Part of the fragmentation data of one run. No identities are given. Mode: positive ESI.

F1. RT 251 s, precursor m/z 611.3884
133.085 / 100
124.079 / 44
177.110 / 44
221.142 / 42
111.073 / 40
146.093 / 28
161.122 / 26
309.191 / 25
298.170 / 21
243.151 / 20
452.282 / 19
183.013 / 19
131.072 / 19
134.085 / 17
265.164 / 17
345.139 / 16
364.086 / 16
442.271 / 16
176.093 / 16
609.365 / 16
354.918 / 14
355.059 / 14
331.144 / 13
586.116 / 13
465.079 / 13
107.058 / 13
117.090 / 12
495.133 / 12

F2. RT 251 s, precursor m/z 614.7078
177.113 / 100
102.066 / 43
133.085 / 35
221.137 / 28
155.101 / 24
450.251 / 20
134.087 / 20
327.202 / 19
414.991 / 19
354.262 / 19
143.066 / 18
437.254 / 17
415.239 / 17
543.301 / 17
419.704 / 16
503.059 / 16
605.927 / 16
464.969 / 16
528.197 / 16
220.032 / 14
265.162 / 14
338.221 / 14
472.069 / 14
283.893 / 14
125.086 / 14
371.179 / 14
389.119 / 13
131.070 / 13

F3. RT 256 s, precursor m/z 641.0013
602.027 / 100
640.998 / 25
146.063 / 24
167.001 / 19
407.931 / 17
212.912 / 16
500.970 / 16
166.053 / 16
538.011 / 15
470.831 / 14
637.978 / 14
144.002 / 14
338.007 / 14
572.345 / 14
216.862 / 13
258.928 / 13
230.066 / 13
293.181 / 13
326.858 / 13
517.129 / 12
208.923 / 12
224.063 / 12
434.971 / 12
523.210 / 12
430.187 / 12
178.111 / 12
541.903 / 11
486.123 / 11

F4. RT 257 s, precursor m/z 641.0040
602.023 / 100
177.105 / 21
570.297 / 18
305.133 / 17
527.027 / 16
561.998 / 15
332.942 / 15
602.099 / 15
540.931 / 13
231.118 / 13
320.991 / 13
237.096 / 13
166.089 / 12
603.026 / 12
203.123 / 11
544.263 / 10
507.105 / 10
641.004 / 10
312.875 / 10
401.189 / 10
617.251 / 9
601.926 / 9
292.098 / 9
540.158 / 8
330.998 / 8
517.958 / 8
627.169 / 8
237.866 / 8

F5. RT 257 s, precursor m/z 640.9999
602.020 / 100
603.025 / 30
265.169 / 16
554.554 / 15
518.009 / 13
103.051 / 12
320.987 / 12
133.087 / 11
287.148 / 10
622.026 / 10
638.337 / 9
329.956 / 9
393.965 / 9
436.189 / 9
101.986 / 8
581.033 / 7
540.057 / 7
147.115 / 7
538.027 / 7
522.777 / 7
520.000 / 7
543.008 / 7
631.015 / 7
497.792 / 7
507.069 / 7
602.084 / 7
120.000 / 6
199.122 / 6

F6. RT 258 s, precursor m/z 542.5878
177.113 / 100
133.086 / 55
117.091 / 34
134.091 / 27
121.109 / 24
146.095 / 23
155.094 / 23
124.073 / 20
131.060 / 20
146.068 / 19
199.124 / 19
184.079 / 18
143.076 / 17
196.079 / 17
247.209 / 17
525.300 / 17
437.231 / 16
133.118 / 16
349.182 / 13
425.244 / 13
221.152 / 13
222.908 / 13
443.006 / 13
515.788 / 13
357.220 / 12
381.211 / 12
159.099 / 12
324.853 / 12

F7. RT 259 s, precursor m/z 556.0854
133.085 / 100
177.114 / 62
102.066 / 44
221.136 / 25
124.080 / 18
263.144 / 17
170.026 / 16
99.987 / 15
165.133 / 15
342.103 / 15
327.053 / 13
477.250 / 13
393.122 / 13
434.961 / 13
306.143 / 13
441.268 / 13
264.051 / 12
155.099 / 11
424.970 / 11
470.238 / 11
452.246 / 11
175.094 / 11
518.293 / 10
304.850 / 10
385.732 / 10
134.086 / 10
448.823 / 10
406.031 / 10

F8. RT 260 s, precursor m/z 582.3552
133.086 / 100
177.113 / 61
174.073 / 15
124.081 / 15
558.013 / 13
146.124 / 10
221.144 / 10
175.094 / 10
153.086 / 10
210.119 / 9
455.068 / 9
201.105 / 9
102.070 / 9
223.133 / 9
482.256 / 9
307.177 / 8
113.056 / 8
199.130 / 8
155.099 / 8
170.039 / 8
133.113 / 7
287.147 / 7
305.152 / 7
438.250 / 7
481.258 / 7
168.099 / 7
445.079 / 7
278.890 / 7

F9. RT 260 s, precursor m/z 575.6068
177.111 / 100
133.088 / 46
117.094 / 20
527.299 / 20
353.216 / 18
170.024 / 17
435.029 / 17
243.149 / 16
419.086 / 15
144.076 / 15
190.116 / 15
485.251 / 15
448.827 / 14
199.127 / 13
459.278 / 13
139.051 / 13
375.185 / 13
331.179 / 12
221.135 / 12
396.178 / 12
131.072 / 12
488.070 / 12
534.003 / 11
294.037 / 10
358.858 / 10
201.103 / 10
322.941 / 9
195.117 / 9

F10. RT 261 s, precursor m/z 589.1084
133.085 / 100
177.111 / 31
102.068 / 16
144.076 / 11
155.098 / 9
146.094 / 9
117.090 / 9
113.060 / 9
560.829 / 8
558.034 / 8
174.070 / 8
235.783 / 8
133.047 / 7
166.088 / 7
309.183 / 7
468.730 / 7
586.052 / 6
347.167 / 6
393.966 / 6
375.196 / 5
170.019 / 5
303.122 / 5
463.249 / 5
131.072 / 5
144.192 / 5
273.005 / 4
419.224 / 4
182.055 / 4

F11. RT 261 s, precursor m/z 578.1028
133.086 / 100
177.116 / 85
419.240 / 19
146.096 / 18
144.080 / 16
146.057 / 16
146.076 / 15
221.144 / 15
124.083 / 15
283.172 / 14
550.349 / 14
219.139 / 14
132.050 / 13
192.958 / 12
150.899 / 12
265.165 / 12
485.277 / 12
170.028 / 12
278.979 / 12
437.238 / 11
571.319 / 11
127.041 / 11
338.040 / 11
521.270 / 10
335.155 / 10
484.965 / 10
270.948 / 10
376.149 / 10

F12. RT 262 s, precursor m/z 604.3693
133.085 / 100
177.112 / 82
221.144 / 25
166.088 / 18
131.071 / 16
397.237 / 15
124.080 / 13
168.108 / 13
113.065 / 12
444.216 / 11
218.104 / 11
143.097 / 11
219.120 / 10
483.263 / 10
393.214 / 10
175.098 / 10
174.077 / 9
254.152 / 9
526.742 / 9
166.026 / 9
116.082 / 9
117.088 / 9
239.140 / 8
203.144 / 8
446.956 / 8
197.081 / 8
262.125 / 8
309.187 / 8

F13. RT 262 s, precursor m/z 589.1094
133.085 / 100
177.112 / 98
558.014 / 27
124.082 / 25
166.089 / 23
514.749 / 20
331.176 / 18
175.074 / 18
586.046 / 16
155.104 / 16
196.077 / 16
353.232 / 15
102.067 / 15
406.857 / 15
339.174 / 14
371.238 / 14
585.266 / 14
463.145 / 14
239.153 / 14
111.072 / 14
191.961 / 14
277.172 / 14
309.189 / 14
199.038 / 13
265.166 / 13
337.112 / 13
503.815 / 13
144.077 / 13

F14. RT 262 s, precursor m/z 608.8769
133.087 / 100
177.112 / 53
221.139 / 48
166.090 / 25
124.081 / 20
243.121 / 18
265.164 / 16
239.151 / 12
117.091 / 12
161.117 / 12
168.107 / 12
102.076 / 12
302.103 / 11
246.147 / 11
144.121 / 10
210.112 / 10
178.115 / 10
182.060 / 9
311.217 / 9
449.242 / 9
219.080 / 8
305.165 / 8
376.939 / 8
143.054 / 8
254.150 / 8
214.056 / 8
245.136 / 8
252.175 / 7

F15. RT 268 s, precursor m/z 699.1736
133.087 / 100
177.112 / 66
221.139 / 34
131.070 / 20
155.096 / 18
309.189 / 17
199.127 / 15
178.113 / 14
134.089 / 14
117.091 / 12
146.092 / 12
644.003 / 11
236.071 / 10
159.102 / 10
144.078 / 10
188.104 / 10
139.052 / 10
265.139 / 9
265.164 / 9
175.096 / 9
201.108 / 8
257.819 / 8
124.077 / 8
133.117 / 7
165.083 / 7
226.094 / 7
196.087 / 7
200.795 / 7

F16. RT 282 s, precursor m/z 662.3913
622.036 / 100
133.088 / 83
602.018 / 29
177.114 / 29
641.009 / 16
641.998 / 12
165.084 / 11
265.177 / 11
188.103 / 10
113.058 / 10
643.688 / 10
327.198 / 10
547.330 / 10
117.089 / 9
144.079 / 9
214.102 / 9
166.093 / 9
463.256 / 8
485.285 / 8
292.138 / 8
196.089 / 8
660.112 / 8
443.224 / 8
540.007 / 8
525.288 / 8
236.117 / 8
621.917 / 8
118.111 / 7

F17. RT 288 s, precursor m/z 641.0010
602.021 / 100
133.093 / 16
193.113 / 15
419.219 / 14
140.067 / 13
552.097 / 13
124.077 / 13
131.071 / 13
233.072 / 11
484.524 / 11
295.197 / 11
540.019 / 11
638.910 / 11
446.814 / 10
519.993 / 10
560.819 / 9
553.316 / 9
562.001 / 9
622.053 / 9
514.986 / 9
558.040 / 9
579.075 / 9
490.830 / 8
493.187 / 8
274.930 / 8
553.894 / 8
211.095 / 8
311.166 / 7

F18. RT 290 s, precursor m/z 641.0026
602.015 / 100
177.116 / 24
205.092 / 18
144.075 / 18
146.091 / 18
356.114 / 16
603.016 / 14
221.142 / 13
113.063 / 13
517.995 / 13
345.089 / 13
393.969 / 13
481.258 / 12
608.433 / 12
115.070 / 12
505.250 / 12
329.162 / 11
341.124 / 11
159.100 / 11
539.978 / 11
479.050 / 11
449.252 / 11
544.307 / 11
192.063 / 11
338.853 / 11
538.016 / 11
637.990 / 11
335.121 / 10

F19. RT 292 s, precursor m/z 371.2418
371.242 / 100
270.976 / 30
288.992 / 20
249.142 / 17
155.069 / 17
262.939 / 16
292.179 / 16
308.993 / 15
288.959 / 14
256.987 / 14
315.171 / 13
343.130 / 13
297.986 / 12

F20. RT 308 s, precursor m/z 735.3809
135.079 / 100
209.117 / 98
191.110 / 38
695.949 / 34
567.291 / 27
590.360 / 23
174.883 / 21
345.154 / 21
389.000 / 20
559.262 / 20
415.056 / 20
591.377 / 19
479.035 / 18
407.286 / 17
418.887 / 16
582.240 / 16
247.138 / 14
638.886 / 14
611.344 / 14
175.107 / 13
523.006 / 13
641.984 / 13
656.007 / 13
514.187 / 13
713.981 / 12
634.214 / 12
341.181 / 12
592.402 / 12

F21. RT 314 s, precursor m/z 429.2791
429.279 / 100
304.983 / 15
181.044 / 14
229.035 / 14
219.178 / 13
212.948 / 11
153.000 / 10
149.093 / 10
252.114 / 10
361.274 / 9
187.075 / 8
364.983 / 8
388.228 / 7
168.860 / 7

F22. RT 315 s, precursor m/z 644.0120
602.022 / 100
168.110 / 20
274.975 / 20
619.968 / 19
476.020 / 19
639.974 / 18
100.941 / 18
476.180 / 18
446.756 / 17
599.951 / 15
224.930 / 15
395.964 / 15
498.008 / 14
640.895 / 14
489.222 / 13
539.997 / 13
267.939 / 13
231.948 / 12
601.128 / 12
371.146 / 12
468.978 / 12
390.805 / 11
507.931 / 11
249.027 / 11
421.147 / 11
456.013 / 11
538.008 / 11
536.555 / 10

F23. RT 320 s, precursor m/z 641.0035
602.018 / 100
603.027 / 23
640.997 / 18
133.087 / 16
158.965 / 14
375.455 / 13
540.000 / 12
581.374 / 12
247.953 / 12
430.767 / 11
316.821 / 11
548.046 / 11
144.076 / 10
520.929 / 10
521.006 / 10
295.228 / 10
177.109 / 10
454.065 / 10
518.974 / 9
237.111 / 9
532.911 / 9
176.875 / 9
582.055 / 9
204.977 / 9
232.024 / 9
394.127 / 9
243.206 / 8
637.380 / 8

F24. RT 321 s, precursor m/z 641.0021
602.019 / 100
603.019 / 33
300.000 / 16
386.224 / 14
303.172 / 12
279.120 / 11
532.979 / 11
521.990 / 11
389.047 / 9
268.151 / 9
543.054 / 8
335.258 / 8
397.058 / 8
540.011 / 8
281.110 / 8
409.173 / 8
561.969 / 7
583.001 / 7
208.088 / 7
360.163 / 7
431.824 / 7
601.840 / 7
227.065 / 7
320.175 / 7
509.197 / 6
537.994 / 6
417.773 / 6
486.744 / 6

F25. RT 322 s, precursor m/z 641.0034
602.022 / 100
640.997 / 26
603.057 / 22
133.071 / 16
603.008 / 15
469.284 / 15
393.951 / 13
407.486 / 12
539.987 / 11
505.080 / 11
541.008 / 11
619.966 / 11
639.459 / 11
229.114 / 10
187.084 / 10
199.064 / 10
307.963 / 9
539.016 / 9
517.345 / 9
582.009 / 9
230.003 / 9
420.103 / 9
376.814 / 8
425.118 / 8
363.213 / 8
611.200 / 8
186.875 / 8
499.021 / 8

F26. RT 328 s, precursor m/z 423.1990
423.202 / 100
287.074 / 8
381.060 / 8
186.135 / 8
297.117 / 7
262.089 / 7
313.198 / 6
105.048 / 6
331.218 / 6
290.827 / 6
408.289 / 6
213.159 / 5
265.212 / 5
374.863 / 4
109.098 / 4
167.016 / 4
300.901 / 4
323.224 / 4
161.863 / 3
324.203 / 3
333.144 / 3
325.274 / 3

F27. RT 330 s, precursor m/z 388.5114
226.142 / 100
123.122 / 84
373.077 / 53
286.986 / 52
115.078 / 51
261.111 / 48
237.078 / 41
149.020 / 40
264.735 / 40
367.126 / 40
368.307 / 38
247.002 / 37
177.085 / 36
346.146 / 35
165.088 / 34
173.079 / 32
255.232 / 31
386.283 / 30
271.157 / 29
119.047 / 28
189.092 / 23
298.120 / 21
325.003 / 21
370.295 / 14

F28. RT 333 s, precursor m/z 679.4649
679.456 / 100
468.203 / 25
425.099 / 22
167.114 / 20
656.264 / 20
525.135 / 18
311.062 / 18
330.969 / 17
419.053 / 15
450.803 / 15
380.013 / 14
155.106 / 14
414.282 / 14
346.749 / 14
393.018 / 14
471.244 / 13
623.046 / 13
221.149 / 13
214.921 / 13
452.043 / 12
540.006 / 12
286.176 / 10
602.086 / 10
321.041 / 10
548.183 / 9
555.023 / 9
510.965 / 8
623.157 / 7

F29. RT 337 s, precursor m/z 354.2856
103.077 / 100
103.060 / 24
262.028 / 18
257.226 / 15
101.097 / 15
149.044 / 14
338.281 / 14
143.083 / 13
197.101 / 13
122.049 / 12
213.074 / 12
175.137 / 11
339.232 / 11
306.119 / 10
295.194 / 9
333.203 / 9
311.284 / 8
217.053 / 8
163.124 / 5

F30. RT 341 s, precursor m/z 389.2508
389.251 / 100
239.109 / 14
270.976 / 11
179.007 / 10
345.115 / 10
130.047 / 10
132.092 / 9
282.125 / 9
149.021 / 9
213.158 / 9
333.140 / 9
215.121 / 9
307.169 / 7
235.163 / 7
355.891 / 6
361.176 / 6
228.970 / 6
387.275 / 6
277.063 / 6

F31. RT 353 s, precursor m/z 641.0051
602.020 / 100
169.097 / 24
488.934 / 23
624.260 / 23
238.967 / 23
450.179 / 22
433.231 / 21
622.034 / 20
283.019 / 19
335.246 / 19
601.931 / 19
631.012 / 19
184.909 / 18
225.128 / 17
345.295 / 17
517.990 / 17
340.234 / 16
456.008 / 16
455.983 / 16
483.233 / 16
558.014 / 14
168.005 / 14
326.196 / 14
444.242 / 14
641.008 / 14
330.915 / 14
443.179 / 14
569.473 / 13

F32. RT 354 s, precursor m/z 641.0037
602.017 / 100
188.120 / 28
603.031 / 27
159.119 / 26
369.147 / 25
381.219 / 20
393.200 / 20
347.162 / 20
417.095 / 20
114.062 / 20
571.037 / 20
276.986 / 19
508.784 / 19
633.844 / 19
372.141 / 18
606.122 / 18
339.284 / 18
194.090 / 17
440.289 / 17
535.027 / 16
628.804 / 16
518.009 / 15
416.968 / 15
533.999 / 15
583.024 / 14
502.887 / 13
531.202 / 13
581.207 / 13

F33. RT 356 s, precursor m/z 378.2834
135.081 / 100
136.083 / 18
100.114 / 12
156.140 / 7
373.980 / 6
299.200 / 5
313.205 / 5
160.001 / 5
227.960 / 5
339.239 / 4

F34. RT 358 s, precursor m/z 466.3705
367.266 / 100
235.128 / 16
317.816 / 15
239.087 / 14
357.211 / 14
150.132 / 14
368.269 / 14
425.152 / 13
259.157 / 13
466.370 / 12
257.145 / 12
161.129 / 12
271.096 / 11
194.905 / 10
217.050 / 9
200.096 / 9
420.176 / 9
449.121 / 7
217.168 / 6

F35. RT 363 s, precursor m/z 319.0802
155.059 / 100
127.055 / 19
145.067 / 11
156.064 / 10
128.058 / 7
143.048 / 7
191.012 / 5
127.038 / 4

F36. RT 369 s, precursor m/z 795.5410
795.542 / 100
711.915 / 16
450.841 / 15
415.213 / 11
495.343 / 9
389.022 / 9
540.009 / 9
601.513 / 9
313.974 / 8
715.925 / 8
459.258 / 8
563.901 / 8
371.208 / 8
154.136 / 8
241.193 / 8
734.311 / 7
631.043 / 7
713.925 / 7
429.965 / 7
449.208 / 7
300.850 / 6
308.296 / 6
729.938 / 6
602.005 / 6
702.132 / 6
474.201 / 6
691.104 / 6
365.144 / 6

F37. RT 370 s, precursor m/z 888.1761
267.157 / 100
644.010 / 44
268.155 / 17
622.038 / 13
420.742 / 12
287.139 / 12
376.254 / 10
407.267 / 10
239.113 / 9
438.003 / 9
444.200 / 9
214.845 / 8
669.248 / 8
293.127 / 8
283.016 / 8
679.767 / 8
696.972 / 8
268.079 / 8
288.925 / 8
459.229 / 8
779.265 / 8
815.193 / 7
620.935 / 7
884.320 / 7
657.375 / 7
634.327 / 7
697.079 / 6
688.373 / 6

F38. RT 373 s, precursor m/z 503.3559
503.356 / 100
107.047 / 11
105.043 / 10
472.577 / 9
195.103 / 9
266.846 / 8
423.228 / 8
161.134 / 8
123.112 / 8
215.027 / 8
145.993 / 8
407.115 / 7
264.217 / 7
308.234 / 7
459.909 / 7
452.295 / 7
292.085 / 6
290.975 / 6
339.064 / 6
149.070 / 5
275.115 / 5
174.862 / 5
436.256 / 5
344.214 / 5
443.240 / 5
175.126 / 5
446.093 / 4
293.127 / 4

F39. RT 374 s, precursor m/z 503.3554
503.352 / 100
105.039 / 13
187.148 / 12
126.971 / 11
166.969 / 11
149.126 / 10
180.999 / 10
227.094 / 10
154.972 / 10
421.821 / 9
367.077 / 9
462.032 / 9
313.210 / 8
163.076 / 8
191.991 / 8
174.934 / 8
275.127 / 8
206.974 / 8
278.002 / 8
400.801 / 7
444.244 / 7
144.970 / 7
121.103 / 7
276.119 / 6
331.115 / 6
357.111 / 5
303.105 / 5
444.144 / 4

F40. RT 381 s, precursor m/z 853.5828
853.580 / 100
283.018 / 9
365.132 / 6
710.126 / 6
485.342 / 6
650.776 / 6
374.142 / 5
216.182 / 5
211.063 / 5
247.168 / 4
484.177 / 4
741.008 / 4
473.092 / 4
163.077 / 4
383.165 / 4
793.075 / 4
247.128 / 4
274.972 / 4
625.283 / 4
680.286 / 4
800.612 / 4
504.334 / 4
338.842 / 4
645.012 / 3
510.212 / 3
681.376 / 3
497.136 / 3
505.211 / 3

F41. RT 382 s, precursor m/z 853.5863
853.582 / 100
131.062 / 5
695.944 / 4
100.948 / 4
98.068 / 4
273.125 / 4
565.059 / 4
394.112 / 4
590.982 / 4
158.076 / 4
323.228 / 3
401.318 / 3
263.232 / 3
676.748 / 3
721.880 / 3
515.153 / 3
353.176 / 3
709.978 / 3
144.067 / 3
641.026 / 3
850.643 / 3
283.019 / 3
849.507 / 2
578.301 / 2
415.155 / 2
576.501 / 2
758.481 / 2
801.848 / 2

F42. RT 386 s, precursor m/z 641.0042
602.014 / 100
177.115 / 66
335.113 / 45
279.204 / 41
455.149 / 39
365.131 / 38
307.105 / 37
519.996 / 37
198.068 / 36
586.239 / 36
428.982 / 35
509.133 / 35
399.156 / 34
455.985 / 34
474.159 / 34
577.002 / 33
587.177 / 32
295.224 / 32
407.721 / 32
469.102 / 31
542.164 / 31
622.021 / 31
639.193 / 31
578.280 / 30
381.249 / 28
385.208 / 28
255.227 / 27
408.999 / 27

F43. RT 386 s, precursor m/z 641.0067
602.026 / 100
285.168 / 63
553.982 / 63
366.129 / 56
540.000 / 54
425.305 / 51
522.770 / 49
146.094 / 47
331.004 / 46
521.996 / 44
314.265 / 44
157.095 / 43
203.126 / 42
580.303 / 40
442.933 / 38
283.173 / 38
365.109 / 37
277.223 / 35
286.141 / 35
389.262 / 35
495.193 / 34
381.211 / 33
194.007 / 28
310.999 / 28
343.167 / 28
538.008 / 25
562.047 / 21
617.940 / 17

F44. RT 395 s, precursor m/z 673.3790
173.080 / 100
673.383 / 72
155.067 / 51
129.059 / 38
345.150 / 36
255.159 / 32
111.047 / 29
401.216 / 29
175.115 / 19
177.101 / 19
415.231 / 19
194.877 / 18
383.216 / 17
133.082 / 17
130.050 / 16
447.260 / 16
613.331 / 16
596.301 / 16
347.163 / 15
371.215 / 14
536.991 / 14
608.317 / 14
281.182 / 14
631.351 / 14
170.900 / 13
184.075 / 13
622.056 / 13
101.058 / 13

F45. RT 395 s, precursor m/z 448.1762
448.171 / 100
404.181 / 91
159.135 / 17
367.201 / 17
95.084 / 16
220.007 / 16
232.030 / 15
99.097 / 14
195.114 / 14
430.152 / 13
385.200 / 13
427.318 / 12
212.158 / 12
135.069 / 12
358.150 / 11
391.289 / 11
215.100 / 11
254.179 / 11
331.170 / 11
359.247 / 10
276.114 / 10
155.063 / 10
295.192 / 10
383.022 / 10
391.308 / 10
368.363 / 9
377.248 / 9
405.175 / 9

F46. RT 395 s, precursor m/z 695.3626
695.360 / 100
249.160 / 3
670.997 / 3
339.139 / 3
537.179 / 3
542.290 / 3
376.199 / 2
448.184 / 2
255.238 / 2
639.402 / 2
439.191 / 2
600.547 / 2
409.041 / 2
204.175 / 2
257.153 / 2
280.088 / 2
350.239 / 2
401.228 / 2
563.277 / 2
380.281 / 2
673.433 / 2
537.274 / 2
551.316 / 2
634.333 / 2
445.104 / 2
271.152 / 2
309.282 / 2
520.205 / 2

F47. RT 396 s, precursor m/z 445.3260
404.181 / 100
155.012 / 67
414.321 / 60
443.332 / 51
210.063 / 41
109.068 / 38
178.165 / 37
273.059 / 34
117.090 / 31
186.078 / 30
284.068 / 29
123.084 / 29
165.092 / 28
295.215 / 28
107.101 / 27
215.097 / 26
425.297 / 25
128.147 / 24
254.024 / 23
442.324 / 22
386.233 / 22
274.071 / 22
175.129 / 21
396.183 / 21
397.301 / 21
157.125 / 21
343.260 / 21
401.306 / 21

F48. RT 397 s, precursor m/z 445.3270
186.075 / 100
404.190 / 88
155.014 / 52
117.088 / 46
272.059 / 42
414.326 / 39
443.330 / 36
415.327 / 34
416.321 / 34
290.176 / 34
128.067 / 32
442.314 / 32
382.209 / 29
273.066 / 29
120.080 / 28
100.038 / 28
428.364 / 28
196.095 / 26
167.151 / 26
115.076 / 23
287.131 / 21
274.064 / 21
99.081 / 21
324.317 / 21
255.168 / 20
284.080 / 20
127.150 / 19
197.137 / 19

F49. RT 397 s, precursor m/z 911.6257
911.634 / 100
448.172 / 5
451.175 / 4
145.069 / 3
727.070 / 3
649.130 / 3
781.024 / 2
565.371 / 2
428.983 / 2
903.994 / 2
239.192 / 2
117.081 / 2
486.348 / 2
855.362 / 2
713.949 / 2
401.180 / 2
642.054 / 2
355.063 / 2
474.973 / 2
449.172 / 2
439.325 / 2
783.062 / 2
619.321 / 2
479.103 / 2
664.295 / 1
342.232 / 1
484.311 / 1
495.230 / 1

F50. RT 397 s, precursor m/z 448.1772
448.175 / 100
404.185 / 54
405.196 / 20
105.069 / 18
107.081 / 13
362.253 / 12
156.017 / 10
253.194 / 10
229.155 / 9
162.120 / 9
173.129 / 9
189.166 / 9
100.079 / 9
280.145 / 9
259.086 / 8
322.084 / 8
157.010 / 8
323.227 / 8
331.266 / 8
131.088 / 8
273.185 / 8
430.365 / 8
410.355 / 7
292.026 / 7
292.081 / 7
95.080 / 7
117.090 / 7
255.146 / 7

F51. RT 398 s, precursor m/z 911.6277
911.620 / 100
875.545 / 4
449.173 / 4
452.826 / 3
909.361 / 3
337.270 / 3
357.179 / 3
577.168 / 3
679.320 / 3
264.899 / 3
779.270 / 2
469.332 / 2
150.092 / 2
908.421 / 2
494.327 / 2
521.327 / 2
681.368 / 2
461.074 / 2
448.163 / 2
713.962 / 2
865.301 / 2
530.999 / 2
496.343 / 2
854.205 / 2
485.202 / 2
595.356 / 2
484.304 / 2
600.260 / 2

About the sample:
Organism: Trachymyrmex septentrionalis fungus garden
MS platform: maXis
Extract: DCM:MeOH 2:1
Method: C18 UHPLC, maXis Q-TOF ESI
Material: fungus garden
Dataset: 20180213 NSF FGA metadata MassIVE
Tags: Fungus-growing Ants, Trachymyrmex septentrionalis
